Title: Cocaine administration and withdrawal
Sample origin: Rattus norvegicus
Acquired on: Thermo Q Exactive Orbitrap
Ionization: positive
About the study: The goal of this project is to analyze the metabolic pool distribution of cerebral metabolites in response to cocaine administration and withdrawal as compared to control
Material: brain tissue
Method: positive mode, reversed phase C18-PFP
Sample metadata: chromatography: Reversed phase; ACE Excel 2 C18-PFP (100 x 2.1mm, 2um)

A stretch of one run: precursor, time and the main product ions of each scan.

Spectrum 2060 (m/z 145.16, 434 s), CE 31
85.11,95 | 86.10,7 | 98.22,2 | 99.10,20 | 102.09,4 | 103.17,6 | 127.03,100

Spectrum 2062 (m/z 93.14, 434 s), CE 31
57.22,9 | 75.05,100

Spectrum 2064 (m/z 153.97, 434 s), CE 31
93.11,6 | 95.20,11 | 97.15,2 | 107.09,8 | 108.20,3 | 109.14,14 | 111.18,3 | 121.06,4 | 125.11,8 | 126.14,3 | 135.10,43 | 135.96,100 | 137.12,3

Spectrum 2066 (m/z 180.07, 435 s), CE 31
105.08,3 | 118.97,2 | 121.09,3 | 123.12,3 | 132.23,10 | 133.15,56 | 134.12,60 | 135.21,15 | 138.20,2 | 144.33,2 | 145.14,5 | 146.94,3 | 149.10,2 | 150.94,33 | 152.10,19 | 153.12,2 | 161.15,15 | 162.04,54 | 163.13,100 | 165.11,3

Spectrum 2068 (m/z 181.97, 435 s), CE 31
133.15,46 | 134.16,100 | 135.13,38 | 136.10,5 | 153.05,3 | 154.18,7 | 161.13,2 | 162.03,3 | 163.23,13 | 164.00,37

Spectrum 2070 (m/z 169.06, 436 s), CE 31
107.19,8 | 109.10,10 | 122.11,3 | 123.13,18 | 133.28,2 | 140.14,5 | 141.15,51 | 150.22,15 | 151.08,100 | 152.16,6

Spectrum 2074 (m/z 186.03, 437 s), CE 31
77.16,7 | 94.99,8 | 97.23,3 | 100.00,3 | 104.15,10 | 110.15,52 | 111.16,7 | 120.11,13 | 123.26,15 | 125.14,7 | 126.18,4 | 138.26,7 | 139.13,19 | 140.16,10 | 141.16,4 | 142.33,4 | 143.03,20 | 144.06,4 | 146.03,5 | 149.08,5 | 151.05,10 | 153.09,6 | 157.08,21 | 158.15,7 | 167.05,90 | 168.21,52 | 169.14,67 | 169.99,100

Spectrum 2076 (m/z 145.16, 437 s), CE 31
85.13,100 | 86.13,6 | 99.08,18 | 101.98,4 | 103.12,6 | 127.04,100

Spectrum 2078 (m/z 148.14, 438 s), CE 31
88.07,5 | 101.05,11 | 102.07,51 | 121.05,4 | 129.08,43 | 130.08,100 | 131.07,5

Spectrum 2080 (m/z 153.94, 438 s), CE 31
93.09,5 | 95.11,10 | 107.18,9 | 108.14,2 | 109.14,14 | 111.17,2 | 121.14,4 | 125.05,8 | 126.11,4 | 135.10,38 | 135.96,100 | 137.03,3

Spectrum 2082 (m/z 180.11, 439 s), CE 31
105.07,4 | 123.13,3 | 132.05,6 | 133.14,68 | 134.15,76 | 135.21,16 | 137.05,3 | 145.08,3 | 150.99,31 | 152.09,21 | 153.14,2 | 161.15,18 | 162.01,46 | 163.07,100 | 165.13,4

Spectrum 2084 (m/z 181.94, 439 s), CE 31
122.93,2 | 133.10,45 | 134.14,100 | 135.13,40 | 136.14,5 | 153.13,3 | 154.15,8 | 161.09,2 | 162.08,3 | 163.21,13 | 164.01,37 | 165.09,3

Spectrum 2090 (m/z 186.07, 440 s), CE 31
77.14,6 | 95.12,10 | 97.10,3 | 104.10,11 | 110.09,50 | 111.17,8 | 120.00,12 | 123.08,19 | 125.21,5 | 126.20,4 | 138.08,4 | 139.09,18 | 140.18,7 | 141.09,4 | 142.32,4 | 142.99,17 | 143.98,4 | 146.04,6 | 149.09,6 | 150.37,6 | 151.16,12 | 153.10,5 | 157.09,19 | 158.10,6 | 167.08,79 | 168.22,46 | 169.10,64 | 170.09,100

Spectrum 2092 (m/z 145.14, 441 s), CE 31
85.10,100 | 86.12,6 | 99.10,15 | 102.08,3 | 103.12,5 | 127.04,92

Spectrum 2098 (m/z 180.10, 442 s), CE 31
105.12,3 | 123.20,2 | 132.24,7 | 133.14,62 | 134.14,64 | 135.14,14 | 137.15,2 | 138.12,3 | 144.12,3 | 144.99,3 | 147.06,3 | 151.03,24 | 152.09,18 | 161.07,12 | 162.00,52 | 163.03,100 | 165.20,4

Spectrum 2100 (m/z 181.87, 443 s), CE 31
123.14,2 | 133.14,46 | 134.16,100 | 135.10,40 | 136.22,5 | 148.98,3 | 153.05,2 | 154.17,7 | 161.99,4 | 163.18,13 | 164.00,26 | 165.07,3

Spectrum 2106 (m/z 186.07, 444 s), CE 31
77.10,7 | 95.18,9 | 104.16,11 | 110.06,58 | 111.11,9 | 120.01,14 | 123.15,23 | 125.14,5 | 126.10,4 | 138.17,3 | 139.10,16 | 140.10,9 | 141.07,7 | 142.37,4 | 143.08,19 | 143.97,5 | 145.98,4 | 149.11,8 | 150.35,5 | 151.16,12 | 153.10,3 | 154.11,4 | 157.09,17 | 158.10,9 | 167.09,77 | 168.20,47 | 169.10,84 | 170.00,100

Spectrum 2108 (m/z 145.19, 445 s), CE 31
85.14,100 | 86.17,6 | 99.07,13 | 103.11,5 | 127.05,79

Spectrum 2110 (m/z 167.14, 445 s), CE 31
81.09,4 | 93.08,3 | 95.16,3 | 97.15,4 | 105.02,12 | 107.15,14 | 109.24,8 | 111.16,8 | 116.12,3 | 119.09,3 | 120.11,37 | 121.09,96 | 122.21,8 | 123.12,14 | 124.16,8 | 125.16,13 | 126.12,4 | 130.11,3 | 131.13,6 | 134.95,6 | 136.13,4 | 137.95,18 | 139.11,52 | 140.17,9 | 148.15,20 | 149.06,100 | 150.13,18 | 151.12,5

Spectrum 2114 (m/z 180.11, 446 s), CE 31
105.06,2 | 112.10,3 | 120.11,2 | 121.26,3 | 132.12,8 | 133.12,67 | 134.10,75 | 135.18,17 | 137.06,3 | 138.07,3 | 144.32,2 | 145.08,4 | 147.04,3 | 150.92,28 | 152.06,22 | 153.16,3 | 161.04,14 | 162.02,48 | 163.07,100

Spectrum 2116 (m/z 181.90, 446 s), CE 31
123.04,2 | 133.15,48 | 134.14,100 | 135.12,42 | 136.20,6 | 149.01,5 | 153.09,3 | 154.08,8 | 160.96,2 | 162.01,3 | 163.21,15 | 164.04,16 | 165.13,2

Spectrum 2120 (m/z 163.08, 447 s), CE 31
89.10,31 | 101.09,8 | 105.10,4 | 107.06,100 | 116.02,2 | 117.06,14 | 118.01,7 | 119.06,6 | 121.10,3 | 126.99,3 | 130.01,3 | 131.01,4 | 131.96,26 | 133.91,19 | 135.05,4 | 136.09,2 | 144.02,6 | 145.09,19 | 145.98,15 | 147.09,3

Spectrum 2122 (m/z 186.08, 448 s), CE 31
77.13,7 | 95.07,10 | 97.18,4 | 104.11,11 | 109.40,4 | 110.10,55 | 111.16,5 | 120.04,16 | 123.22,20 | 125.10,6 | 126.08,4 | 138.12,6 | 139.11,20 | 140.06,11 | 141.01,6 | 142.41,5 | 143.02,17 | 144.12,4 | 146.02,4 | 149.11,5 | 151.17,14 | 153.19,6 | 157.12,18 | 158.19,7 | 167.07,82 | 168.14,50 | 169.10,83 | 170.11,100

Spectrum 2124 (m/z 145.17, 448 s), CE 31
85.11,100 | 86.12,7 | 99.16,8 | 103.18,5 | 127.04,74

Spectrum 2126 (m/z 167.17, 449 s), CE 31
81.15,5 | 93.24,3 | 95.20,5 | 97.11,4 | 101.23,3 | 105.02,16 | 107.13,23 | 109.17,10 | 111.15,6 | 120.07,44 | 121.09,100 | 122.07,9 | 123.12,30 | 124.06,9 | 125.14,20 | 126.06,3 | 130.15,5 | 131.05,6 | 132.27,2 | 135.02,17 | 136.12,4 | 137.29,3 | 138.15,25 | 139.08,44 | 140.14,11 | 148.02,17 | 149.11,100 | 150.15,19

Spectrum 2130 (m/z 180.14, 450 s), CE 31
105.13,3 | 123.18,2 | 132.04,6 | 133.14,64 | 134.12,76 | 135.20,19 | 144.53,3 | 147.05,3 | 147.97,3 | 149.04,2 | 150.15,3 | 151.06,17 | 152.16,22 | 153.14,2 | 161.16,11 | 162.04,40 | 163.17,100 | 165.18,2
